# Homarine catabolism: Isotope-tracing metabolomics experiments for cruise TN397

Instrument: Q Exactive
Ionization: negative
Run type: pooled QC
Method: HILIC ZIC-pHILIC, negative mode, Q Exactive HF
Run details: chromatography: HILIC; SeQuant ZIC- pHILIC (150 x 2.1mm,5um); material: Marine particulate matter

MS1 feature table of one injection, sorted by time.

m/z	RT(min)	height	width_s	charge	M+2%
196.0624	12.67	9.9e4	28	-	-
191.0933	12.67	9.9e4	36	-	-
115.0291	12.67	9.8e4	35	-	-
115.0138	12.67	9.1e4	30	-	-
115.0502	12.67	8.9e4	27	-	-
159.0299	12.67	8.6e4	49	-	-
155.0355	12.67	7.9e4	65	-	-
80.0242	12.67	7.8e4	30	-	-
126.0299	12.67	7.6e4	44	-	-
96.0444	12.67	7.5e4	46	-	-
199.0620	12.67	6.9e4	32	-	-
203.0570	12.67	6.6e4	8	-	-
218.1045	12.67	6.4e4	21	-	-
147.0555	12.67	6.0e4	24	-	-
92.0130	12.67	5.4e4	12	-	-
73.0157	12.68	3.9e5	35	-	-
61.0047	12.68	1.3e5	5	-	-
129.0911	12.68	1.2e5	150	-	-
306.0497	12.68	8.3e4	11	-	-
157.0113	12.68	6.7e4	37	-	-
99.0552	12.68	6.7e4	23	-	-
155.0454	12.68	6.2e4	8	-	-
170.0717	12.68	3.8e4	7	-	-
153.0661	12.68	3.7e4	18	-	-
210.0782	12.70	1.1e5	34	-	-
95.0603	12.70	9.9e4	34	-	-
201.0890	12.70	5.8e4	18	-	-
94.9560	12.70	5.0e4	12	-	-
165.0186	12.72	1.3e5	15	-	-
185.0827	12.72	1.2e5	31	-	-
96.0192	12.72	7.4e4	46	-	-
158.0545	12.72	5.5e4	9	-	-
175.0619	12.73	4.3e5	39	-	-
146.0715	12.73	2.8e5	34	-	-
144.0558	12.73	2.5e5	32	-	-
187.0620	12.73	2.4e5	21	-	-
198.0781	12.73	1.9e5	24	-	-
137.0347	12.73	1.9e5	40	-	-
120.0193	12.73	1.6e5	39	-	-
190.0729	12.73	1.6e5	40	-	-
174.0666	12.73	1.1e5	22	-	-
193.0723	12.73	1.1e5	18	-	-
225.0891	12.73	1.1e5	26	-	-
142.0401	12.73	1.1e5	17	-	-
199.0734	12.73	8.2e4	24	-	-
121.0590	12.73	7.5e4	32	-	-
239.1054	12.73	7.0e4	51	-	-
141.0661	12.73	5.8e4	29	-	-
153.0297	12.73	5.3e4	14	-	-
255.0999	12.73	4.9e4	30	-	-
151.0698	12.73	4.6e4	17	-	-
108.0556	12.75	2.2e5	20	-	-
72.0079	12.75	1.3e5	47	-	-
174.0779	12.75	1.2e5	30	-	-
228.0888	12.75	9.0e4	25	-	-
151.0505	12.75	8.9e4	30	-	-
139.0616	12.75	6.6e4	11	-	-
134.0588	12.75	4.7e4	7	-	-
237.1243	12.76	6.3e4	30	-	-
226.9130	12.76	4.1e4	8	-	-
61.0368	12.78	5.6e4	7	-	-
228.0697	12.78	5.0e4	5	-	-
100.0393	12.79	1.4e5	55	-	-
138.0187	12.79	1.0e5	134	-	-
112.0142	12.79	6.9e4	67	-	-
98.0236	12.81	3.3e5	79	-	-
96.0080	12.81	1.3e5	41	-	-
84.0273	12.81	1.1e5	25	-	-
129.0183	12.81	9.3e4	14	-	-
101.0345	12.81	8.5e4	95	-	-
84.0443	12.81	7.9e4	13	-	-
192.9719	12.81	4.4e4	10	-	-
122.0237	12.81	4.4e4	7	-	-
147.0668	12.82	3.8e5	42	-	-
177.0776	12.82	2.8e5	35	-	-
173.0462	12.82	1.7e5	39	-	-
216.0888	12.82	1.5e5	7	-	-
143.0353	12.82	8.7e4	38	-	-
149.0541	12.82	7.8e4	28	-	-
152.9703	12.82	7.3e4	47	-	-
137.0712	12.82	4.3e4	8	-	-
219.0885	12.82	3.9e4	5	-	-
147.0289	12.84	3.9e5	15	-	-
171.0057	12.84	3.3e5	17	-	-
133.0398	12.84	1.7e5	42	-	-
158.0464	12.84	1.2e5	27	-	-
213.0891	12.84	1.2e5	22	-	-
61.9982	12.84	9.5e4	17	-	-
132.0386	12.84	4.9e4	5	-	-
144.0194	12.85	4.1e4	7	-	-
164.0652	12.85	3.7e4	9	-	-
149.0460	12.87	3.4e5	34	-	-
125.0346	12.87	3.4e5	30	-	-
111.0189	12.87	2.5e5	45	-	-
137.0459	12.87	1.2e5	34	-	-
79.0290	12.87	1.1e5	40	-	-
85.0396	12.87	7.7e4	31	-	-
137.0540	12.87	6.5e4	43	-	-
80.0106	12.87	5.8e4	8	-	-
108.0444	12.87	5.8e4	45	-	-
88.0393	12.87	4.2e4	10	-	-
166.0615	12.88	1.6e5	39	-	-
107.0369	12.88	1.5e5	43	-	-
108.0386	12.88	1.3e5	14	-	-
179.0568	12.88	1.1e5	27	-	-
176.0824	12.88	1.1e5	8	-	-
154.0614	12.88	8.9e4	34	-	-
116.0343	12.88	8.7e4	41	-	-
237.0893	12.88	8.7e4	8	-	-
85.0032	12.88	8.1e4	35	-	-
109.0033	12.88	7.0e4	17	-	-
211.0734	12.88	6.5e4	5	-	-
167.0568	12.88	5.2e4	9	-	-
115.0026	12.88	4.8e4	20	-	-
207.0883	12.88	4.5e4	6	-	-
61.0175	12.90	3.4e5	17	-	-
61.0025	12.90	1.2e5	18	-	-
114.0550	12.92	4.6e4	55	-	-
143.0705	12.92	4.3e4	9	-	-
135.9441	12.93	1.9e5	22	-	-
119.0435	12.95	3.9e4	8	-	-
341.1093	12.96	8.8e4	12	-	-
113.0233	12.96	4.9e4	7	-	-
167.9965	12.98	1.1e5	10	-	-
275.1252	12.98	7.0e4	8	-	-
83.9930	12.98	4.6e4	16	-	-
76.0028	12.99	2.3e5	7	-	-
73.0157	12.99	2.3e5	18	-	-
104.0243	12.99	1.4e5	19	-	-
214.0806	12.99	1.2e5	33	-	-
178.0616	12.99	1.0e5	13	-	-
176.0459	12.99	5.0e4	14	-	-
98.9729	12.99	4.6e4	6	-	-
119.0479	12.99	4.0e4	14	-	-
103.0026	12.99	3.4e4	7	-	-
135.0667	13.01	1.1e5	22	-	-
61.0270	13.01	1.0e5	10	-	-
61.0042	13.01	6.0e4	14	-	-
132.0387	13.01	5.7e4	18	-	-
95.9749	13.01	4.1e4	16	-	-
102.9876	13.01	3.5e4	8	-	-
145.0133	13.03	4.2e5	10	-	-
101.0233	13.03	2.1e5	15	-	-
323.0289	13.03	8.2e4	22	-	-
93.0276	13.03	7.2e4	11	-	-
137.0710	13.03	5.0e4	16	-	-
122.0238	13.03	4.3e4	6	-	-
151.0392	13.03	4.1e4	8	-	-
103.0290	13.03	4.0e4	12	-	-
139.0615	13.03	3.9e4	6	-	-
170.0466	13.03	3.8e4	10	-	-
108.9364	13.04	3.9e4	22	-	-
94.9632	13.04	3.5e4	13	-	-
65.9973	13.06	3.3e5	7	-	-
79.0290	13.06	1.1e5	21	-	-
63.9994	13.06	8.9e4	138	-	-
68.0242	13.06	6.2e4	11	-	-
112.0506	13.06	5.5e4	9	-	-
119.0434	13.06	5.0e4	5	-	-
88.0393	13.06	4.9e4	23	-	-
276.9888	13.06	4.8e4	8	-	-
93.0190	13.06	4.3e4	12	-	-
127.0503	13.07	1.3e5	13	-	-
140.9647	13.07	9.6e4	65	-	-
167.0568	13.07	7.9e4	3	-	-
124.0137	13.07	4.8e4	9	-	-
103.0390	13.09	4.3e4	36	-	-
415.1462	13.10	9.5e4	11	-	-
188.0936	13.10	7.7e4	15	-	-
228.0698	13.10	5.3e4	39	-	-
108.0323	13.10	5.2e4	17	-	-
180.0772	13.10	5.1e4	12	-	-
141.0660	13.10	4.8e4	22	-	-
187.0733	13.10	4.7e4	29	-	-
135.0384	13.10	4.5e4	7	-	-
226.9146	13.10	3.9e4	37	-	-
164.0570	13.10	3.5e4	10	-	-
177.0398	13.12	2.7e5	10	-	-
257.9393	13.12	3.6e4	11	-	-
99.0553	13.15	5.0e4	15	-	-
157.0114	13.17	5.0e4	8	-	-
124.0142	13.18	5.3e4	6	-	-
169.0976	13.18	3.9e4	10	-	-
197.0828	13.18	3.7e4	7	-	-
172.0509	13.21	4.5e4	16	-	-
84.0192	13.23	2.0e5	19	-	-
174.0667	13.23	1.0e5	21	-	-
117.0198	13.23	9.7e4	25	-	-
154.0614	13.23	5.7e4	25	-	-
93.0187	13.23	4.1e4	6	-	-
144.0194	13.23	3.9e4	8	-	-
108.0192	13.24	3.7e5	19	-	-
149.0460	13.24	2.8e5	8	-	-
61.0028	13.24	8.8e4	12	-	-
213.0890	13.24	8.4e4	16	-	-
211.0735	13.24	6.6e4	11	-	-
199.0733	13.24	6.4e4	6	-	-
118.0036	13.24	6.3e4	7	-	-
176.0572	13.24	6.3e4	20	-	-
149.0541	13.24	6.3e4	11	-	-
80.0243	13.24	6.2e4	15	-	-
84.0443	13.24	6.1e4	11	-	-
230.1046	13.24	5.4e4	10	-	-
93.0276	13.24	5.3e4	6	-	-
185.0462	13.24	5.1e4	12	-	-
112.0506	13.24	4.9e4	19	-	-
137.0541	13.24	4.9e4	5	-	-
160.0702	13.24	4.5e4	11	-	-
109.0033	13.24	4.5e4	5	-	-
172.0704	13.24	3.8e4	7	-	-
61.0044	13.27	7.1e4	27	-	-
98.0348	13.29	1.1e5	26	-	-
119.0353	13.29	6.6e4	32	-	-
125.0711	13.29	5.3e4	10	-	-
94.9631	13.29	5.2e4	9	-	-
211.9119	13.31	5.0e4	16	-	-
61.0175	13.32	3.3e5	10	-	-
165.0407	13.32	5.4e4	9	-	-
192.0887	13.32	4.2e4	7	-	-
80.9157	13.34	1.1e5	10	-	-
76.9902	13.35	2.7e5	63	-	-
135.0384	13.37	4.5e4	11	-	-
96.0192	13.37	3.8e4	7	-	-
107.0369	13.38	8.9e4	7	-	-
228.0889	13.38	7.0e4	20	-	-
196.0624	13.38	6.8e4	30	-	-
169.0513	13.38	6.3e4	11	-	-
158.0545	13.38	6.1e4	11	-	-
149.0541	13.38	5.0e4	13	-	-
181.0135	13.38	4.2e4	7	-	-
103.0290	13.38	3.8e4	11	-	-
239.1054	13.38	3.7e4	4	-	-
172.0510	13.38	3.4e4	5	-	-
113.0233	13.40	5.2e4	36	-	-
207.9531	13.40	4.2e4	18	-	-
135.9700	13.40	4.1e4	23	-	-
89.0232	13.44	1.6e5	92	-	-
150.9586	13.46	5.0e4	19	-	-
152.9702	13.46	4.5e4	19	-	-
98.0348	13.51	1.3e5	7	-	-
138.0300	13.51	1.1e5	19	-	-
204.0885	13.51	7.6e4	6	-	-
148.0620	13.51	6.5e4	22	-	-
164.0651	13.51	5.4e4	13	-	-
169.0513	13.51	5.4e4	13	-	-
157.0113	13.51	5.3e4	11	-	-
108.0444	13.51	4.4e4	14	-	-
256.2364	13.51	4.3e4	9	-	-
199.1699	13.51	4.2e4	10	-	-
117.0199	13.52	1.2e5	8	-	-
184.0624	13.52	1.0e5	22	-	-
160.0621	13.52	9.6e4	14	-	-
68.0242	13.52	5.5e4	7	-	-
199.0619	13.52	5.5e4	11	-	-
123.0666	13.52	5.1e4	31	-	-
158.0352	13.52	4.9e4	13	-	-
119.0478	13.52	4.7e4	10	-	-
122.0238	13.52	4.3e4	20	-	-
118.0036	13.52	4.1e4	7	-	-
230.1047	13.52	3.9e4	13	-	-
93.0195	13.52	3.6e4	6	-	-
174.9404	13.52	3.5e4	9	-	-
82.9598	13.55	4.7e4	74	-	-
103.0026	13.57	4.2e5	10	-	-
115.0026	13.57	1.3e5	19	-	-
95.0603	13.57	7.9e4	21	-	-
170.0465	13.57	4.3e4	11	-	-
167.0568	13.57	4.1e4	21	-	-
211.9122	13.58	4.5e4	8	-	-
190.9743	13.60	1.4e5	86	-	-
155.0356	13.61	6.7e4	13	-	-
172.0704	13.61	4.1e4	6	-	-
69.0082	13.65	2.3e5	6	-	-
73.0157	13.65	2.2e5	5	-	-
134.0714	13.65	1.6e5	6	-	-
190.0729	13.65	1.2e5	6	-	-
79.0290	13.65	1.2e5	11	-	-
99.0552	13.65	6.6e4	18	-	-
80.0242	13.65	6.4e4	11	-	-
176.0572	13.65	5.2e4	21	-	-
123.0302	13.65	5.0e4	10	-	-
84.0443	13.65	5.0e4	12	-	-
109.0509	13.65	4.0e4	7	-	-
102.0185	13.65	3.8e4	5	-	-
108.0192	13.66	3.6e5	6	-	-
65.9974	13.66	3.5e5	5	-	-
149.0460	13.66	2.8e5	6	-	-
125.0346	13.66	2.6e5	6	-	-
76.0028	13.66	2.5e5	4	-	-
187.0619	13.66	2.1e5	7	-	-
84.0192	13.66	2.0e5	6	-	-
67.0289	13.66	2.0e5	6	-	-
108.0556	13.66	1.9e5	6	-	-
202.0730	13.66	1.5e5	6	-	-
104.0243	13.66	1.4e5	5	-	-
135.0667	13.66	1.4e5	5	-	-
152.0456	13.66	1.3e5	6	-	-
94.0035	13.66	1.2e5	14	-	-
166.0615	13.66	1.2e5	6	-	-
174.0779	13.66	1.1e5	5	-	-
135.0303	13.66	1.1e5	7	-	-
135.0554	13.66	1.0e5	13	-	-
150.0301	13.66	9.4e4	6	-	-
61.0270	13.66	9.0e4	19	-	-
178.0615	13.66	8.9e4	11	-	-
151.0617	13.66	8.4e4	6	-	-
210.0782	13.66	8.4e4	6	-	-
200.0573	13.66	6.9e4	12	-	-
154.0614	13.66	6.2e4	14	-	-
126.0299	13.66	5.7e4	14	-	-
131.0434	13.66	5.0e4	23	-	-
125.0710	13.66	4.1e4	17	-	-
143.0705	13.66	4.1e4	6	-	-
177.0408	13.66	3.9e4	4	-	-
243.0998	13.66	3.7e4	16	-	-
149.9619	13.68	4.9e4	74	-	-
157.0113	13.69	5.0e4	31	-	-
139.0616	13.69	4.7e4	5	-	-
99.0076	13.69	3.5e4	37	-	-
165.0406	13.72	4.1e4	14	-	-
116.0787	13.72	3.7e4	19	-	-
91.0209	13.74	3.2e5	193	-	-
172.9762	13.74	8.3e4	47	-	-
171.1384	13.74	5.8e4	70	-	-
208.9496	13.75	5.9e4	6	-	-
152.9703	13.75	4.3e4	43	-	-
133.9842	13.77	1.1e5	101	-	-
115.0502	13.77	5.9e4	15	-	-
150.9586	13.77	4.9e4	27	-	-
136.0507	13.78	4.6e5	6	-	-
134.0350	13.78	3.9e5	6	-	-
131.0354	13.78	3.7e5	5	-	-
121.0509	13.78	3.6e5	7	-	-
90.0086	13.78	3.0e5	5	-	-
118.0400	13.78	2.9e5	6	-	-
133.0509	13.78	2.6e5	7	-	-
171.0669	13.78	2.2e5	6	-	-
144.0558	13.78	1.7e5	5	-	-
162.0665	13.78	1.6e5	6	-	-
116.0244	13.78	1.6e5	6	-	-
173.0826	13.78	1.4e5	6	-	-
191.0933	13.78	6.0e4	4	-	-
228.0889	13.78	5.6e4	4	-	-
120.0557	13.80	4.5e5	7	-	-
122.0349	13.80	3.4e5	7	-	-
130.0401	13.80	3.1e5	5	-	-
157.0512	13.80	2.2e5	6	-	-
159.0668	13.80	2.0e5	6	-	-
175.0619	13.80	1.8e5	6	-	-
198.0781	13.80	9.6e4	4	-	-
200.0937	13.80	5.6e4	4	-	-
150.0300	13.82	5.6e4	6	-	-
222.9294	13.82	4.0e4	9	-	-
134.9809	13.85	1.3e5	91	-	-
289.0333	13.85	8.9e4	22	-	-
214.0812	13.85	6.9e4	10	-	-
80.0107	13.86	4.0e4	46	-	-
164.9387	13.88	5.1e4	8	-	-
179.0555	13.89	2.0e5	11	-	-
160.0509	13.93	8.7e4	13	-	-
135.0303	13.93	4.8e4	10	-	-
61.0039	13.94	6.0e4	5	-	-
115.0291	13.94	3.8e4	8	-	-
95.0603	13.96	5.2e4	12	-	-
190.0730	13.96	5.2e4	12	-	-
161.0826	13.96	4.7e4	13	-	-
108.0386	13.96	4.7e4	11	-	-
178.0616	13.96	4.4e4	6	-	-
241.0119	13.97	5.5e4	10	-	-
214.9334	13.99	3.6e4	24	-	-
99.0189	14.00	1.8e5	22	-	-
191.9751	14.00	5.2e4	59	-	-
68.0242	14.00	3.8e4	13	-	-
160.0622	14.04	5.2e4	10	-	-
94.0036	14.04	5.0e4	13	-	-
228.0696	14.04	4.0e4	8	-	-
210.0784	14.04	3.8e4	9	-	-
61.0174	14.05	3.3e5	8	-	-
163.0618	14.05	2.4e5	12	-	-
116.9274	14.05	1.5e5	8	-	-
89.0134	14.05	9.2e4	13	-	-
137.0347	14.05	8.8e4	14	-	-
156.9423	14.05	6.8e4	40	-	-
133.0398	14.05	6.3e4	10	-	-
164.0822	14.05	3.7e4	8	-	-
136.0507	14.07	2.9e5	12	-	-
76.9868	14.07	2.6e5	6	-	-
90.0086	14.07	2.3e5	5	-	-
157.0512	14.07	2.0e5	8	-	-
107.0240	14.07	1.7e5	12	-	-
144.0559	14.07	1.1e5	8	-	-
166.0616	14.07	5.4e4	18	-	-
152.0457	14.07	5.0e4	11	-	-
174.9402	14.07	3.6e4	17	-	-
61.0028	14.08	9.0e4	6	-	-
192.9720	14.08	6.8e4	30	-	-
211.9120	14.08	5.1e4	18	-	-
212.2356	14.08	3.5e4	10	-	-
272.9243	14.10	4.4e4	18	-	-
215.0095	14.10	4.2e4	61	-	-
